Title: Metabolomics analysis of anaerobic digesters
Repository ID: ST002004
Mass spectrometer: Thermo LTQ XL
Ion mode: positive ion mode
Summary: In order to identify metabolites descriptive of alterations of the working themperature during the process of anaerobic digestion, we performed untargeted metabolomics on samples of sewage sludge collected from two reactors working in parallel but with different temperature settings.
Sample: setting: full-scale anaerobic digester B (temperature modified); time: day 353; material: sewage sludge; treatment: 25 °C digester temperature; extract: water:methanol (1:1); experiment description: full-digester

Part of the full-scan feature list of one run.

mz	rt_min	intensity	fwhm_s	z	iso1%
112.895	6.76	1.8e4	35	-	-
277.284	6.76	1.2e4	14	-	-
298.347	6.76	8.5e3	13	-	-
536.326	6.78	1.9e4	24	-	-
378.321	6.78	1.1e4	23	-	-
284.330	6.79	6.6e4	7	1	19
275.271	6.79	3.9e4	7	-	-
318.306	6.79	2.1e4	13	-	-
274.208	6.79	1.8e4	17	-	-
318.309	6.79	1.3e4	13	-	-
318.293	6.79	1.2e4	5	-	-
348.326	6.81	7.8e3	7	-	-
242.284	6.82	2.2e5	18	1	12
165.113	6.82	4.5e4	12	-	-
363.330	6.82	1.8e4	6	-	-
256.300	6.84	2.3e4	11	-	-
256.257	6.84	1.0e4	13	-	-
320.294	6.85	3.4e4	12	-	-
362.326	6.87	5.8e4	19	-	-
330.336	6.88	3.0e4	18	1	31
409.220	6.88	1.4e4	21	-	-
214.252	6.90	3.4e5	8	1	9
564.357	6.90	4.2e4	14	-	-
358.367	6.90	2.2e4	28	-	-
69.044	6.90	2.2e4	7	-	-
503.376	6.90	8.8e3	20	-	-
356.352	6.91	2.3e4	13	-	-
429.318	6.91	2.2e4	15	-	-
371.265	6.91	1.9e4	14	-	-
393.246	6.91	1.9e4	16	-	-
585.287	6.91	1.8e4	20	-	-
321.298	6.91	9.4e3	7	-	-
303.308	6.91	8.0e3	13	-	-
228.268	6.93	1.5e5	8	1	13
325.227	6.93	2.9e4	8	-	-
176.139	6.93	2.1e4	16	-	-
274.291	6.93	1.6e4	9	-	-
96.921	6.93	1.1e4	29	-	-
218.211	6.94	1.0e5	13	1	11
738.567	6.94	2.0e4	7	-	-
370.331	6.94	1.5e4	13	-	-
565.361	6.94	1.3e4	17	-	-
264.195	6.94	8.9e3	9	-	-
274.260	6.97	1.5e4	7	-	-
246.206	6.99	1.3e5	23	1	11
314.268	6.99	1.4e4	19	-	-
286.310	6.99	1.0e4	9	-	-
117.113	6.99	1.0e4	7	-	-
652.410	6.99	8.1e3	8	-	-
372.347	7.00	3.3e4	22	-	-
260.258	7.00	2.0e4	8	-	-
262.201	7.00	1.2e4	16	-	-
455.347	7.00	8.1e3	7	-	-
60.044	7.02	3.5e5	13	-	-
74.096	7.02	5.8e4	35	-	-
165.109	7.02	5.6e4	13	-	-
118.086	7.02	2.9e4	22	-	-
419.276	7.02	1.3e4	33	-	-
111.066	7.02	1.1e4	36	-	-
391.283	7.02	8.9e3	8	-	-
95.024	7.02	8.4e3	8	-	-
123.091	7.05	2.1e5	34	-	-
258.278	7.05	5.3e4	15	1	23
526.430	7.05	9.9e3	29	-	-
186.221	7.06	2.1e5	7	1	10
562.342	7.06	1.4e4	21	-	-
438.378	7.06	1.2e4	23	-	-
81.044	7.06	9.2e3	41	-	-
321.151	7.08	2.4e4	4	-	-
580.352	7.08	1.5e4	29	-	-
256.263	7.08	1.2e4	17	-	-
394.352	7.08	8.3e3	14	-	-
199.180	7.09	9.5e3	16	-	-
378.238	7.09	8.6e3	9	-	-
601.281	7.09	8.0e3	13	-	-
546.399	7.11	1.9e4	41	-	-
231.245	7.11	1.7e4	8	-	-
244.227	7.11	1.2e4	10	-	-
590.425	7.11	8.8e3	6	-	-
398.002	7.11	8.1e3	18	-	-
130.158	7.12	1.5e5	4	-	-
334.295	7.12	9.2e4	10	1	17
69.044	7.12	2.1e4	4	-	-
79.989	7.14	2.7e5	28	-	-
289.256	7.14	2.7e4	21	-	-
302.268	7.14	1.5e4	12	-	-
316.196	7.14	1.3e4	28	-	-
325.072	7.14	1.1e4	27	-	-
608.383	7.15	3.9e4	21	-	-
337.125	7.15	1.5e4	24	-	-
286.107	7.15	9.2e3	10	-	-
96.921	7.15	9.0e3	14	-	-
194.727	7.17	7.9e3	26	-	-
130.158	7.20	3.1e5	4	1	6
358.368	7.20	1.5e4	14	-	-
609.387	7.20	1.3e4	18	-	-
415.324	7.20	1.0e4	6	-	-
378.321	7.20	9.6e3	12	-	-
288.253	7.21	1.6e5	21	-	-
302.305	7.21	6.8e4	10	1	25
202.216	7.21	2.5e4	9	-	-
629.313	7.21	2.0e4	9	-	-
102.074	7.21	2.0e4	20	-	-
289.284	7.21	1.7e4	8	-	-
303.140	7.21	1.3e4	20	-	-
101.072	7.22	1.0e4	14	-	-
407.205	7.22	7.8e3	5	-	-
306.263	7.24	1.4e4	14	-	-
124.086	7.24	1.3e4	21	-	-
326.067	7.24	1.2e4	20	-	-
207.159	7.24	9.8e3	9	-	-
320.118	7.24	9.4e3	24	-	-
391.283	7.24	8.8e3	5	-	-
414.321	7.25	2.6e4	72	-	-
155.154	7.27	2.8e4	11	-	-
112.895	7.27	1.7e4	28	-	-
526.429	7.27	8.3e3	7	-	-
319.115	7.28	6.1e4	28	-	-
346.331	7.28	3.2e4	9	-	-
124.094	7.28	1.9e4	11	-	-
114.091	7.28	1.4e4	12	-	-
334.273	7.28	9.1e3	7	-	-
359.221	7.30	1.2e4	5	-	-
298.185	7.31	6.7e4	23	-	-
360.737	7.31	3.0e4	12	-	-
228.232	7.31	2.6e4	16	-	-
279.170	7.33	4.4e4	24	-	-
123.091	7.34	2.2e5	14	-	-
64.015	7.34	1.7e5	44	-	-
624.379	7.34	1.5e4	20	-	-
567.328	7.34	9.9e3	26	-	-
360.236	7.36	1.3e5	25	-	-
738.568	7.36	6.0e4	44	-	-
361.229	7.36	4.2e4	23	2	37
286.119	7.36	1.8e4	24	-	-
341.262	7.36	1.0e4	15	-	-
114.091	7.37	1.8e4	14	-	-
267.171	7.37	1.0e4	20	-	-
652.410	7.39	3.6e4	14	1	26
673.340	7.39	2.0e4	13	-	-
503.376	7.39	1.3e4	69	-	-
329.149	7.39	1.1e4	7	-	-
399.357	7.40	1.6e4	14	-	-
340.259	7.42	1.5e5	8	2	40
83.060	7.42	1.4e4	6	-	-
146.093	7.42	1.4e4	14	-	-
438.378	7.42	1.2e4	14	-	-
67.029	7.42	8.3e3	6	-	-
174.185	7.42	7.9e3	5	-	-
359.240	7.43	2.3e4	19	-	-
359.222	7.43	1.6e4	13	-	-
459.351	7.43	1.1e4	14	-	-
287.116	7.45	7.7e4	47	-	-
258.242	7.45	1.3e4	7	-	-
165.109	7.46	5.8e4	14	-	-
358.269	7.46	2.4e4	6	-	-
698.986	7.46	2.0e4	7	-	-
704.502	7.46	1.8e4	18	-	-
268.096	7.46	1.7e4	14	-	-
196.952	7.46	1.5e4	8	-	-
207.159	7.46	1.3e4	7	-	-
376.340	7.46	1.1e4	9	-	-
244.263	7.46	8.2e3	7	-	-
739.571	7.48	1.8e4	40	-	-
158.012	7.48	1.1e4	14	-	-
199.180	7.48	8.0e3	7	-	-
753.435	7.49	4.0e4	17	1	53
360.737	7.49	1.9e4	8	-	-
274.237	7.49	1.5e4	28	-	-
478.409	7.49	1.3e4	4	-	-
146.980	7.49	1.1e4	8	-	-
698.485	7.51	2.0e4	19	-	-
265.154	7.51	1.6e4	21	-	-
780.454	7.51	1.5e4	14	-	-
650.394	7.51	1.1e4	9	-	-
361.731	7.52	2.2e4	8	-	-
164.112	7.54	3.8e4	10	-	-
359.223	7.54	2.4e4	4	-	-
120.966	7.54	1.8e4	29	-	-
463.301	7.54	1.5e4	31	-	-
69.044	7.55	1.2e4	9	-	-
204.141	7.55	8.6e3	9	-	-
83.060	7.56	1.1e4	8	-	-
372.346	7.56	9.7e3	11	-	-
326.067	7.56	9.5e3	4	-	-
165.109	7.58	6.9e4	5	-	-
522.435	7.58	1.2e4	8	-	-
287.116	7.59	7.9e4	9	-	-
140.001	7.59	7.0e4	20	-	-
378.321	7.59	1.3e4	24	-	-
717.366	7.59	1.2e4	12	-	-
343.295	7.59	9.1e3	18	-	-
737.564	7.61	1.3e5	40	-	-
289.096	7.61	3.9e4	9	1	27
696.436	7.61	1.8e4	13	-	-
96.921	7.61	1.3e4	21	-	-
60.044	7.62	3.7e5	12	-	-
246.206	7.62	1.4e5	36	-	-
260.222	7.62	1.3e4	46	-	-
112.895	7.64	1.6e4	9	-	-
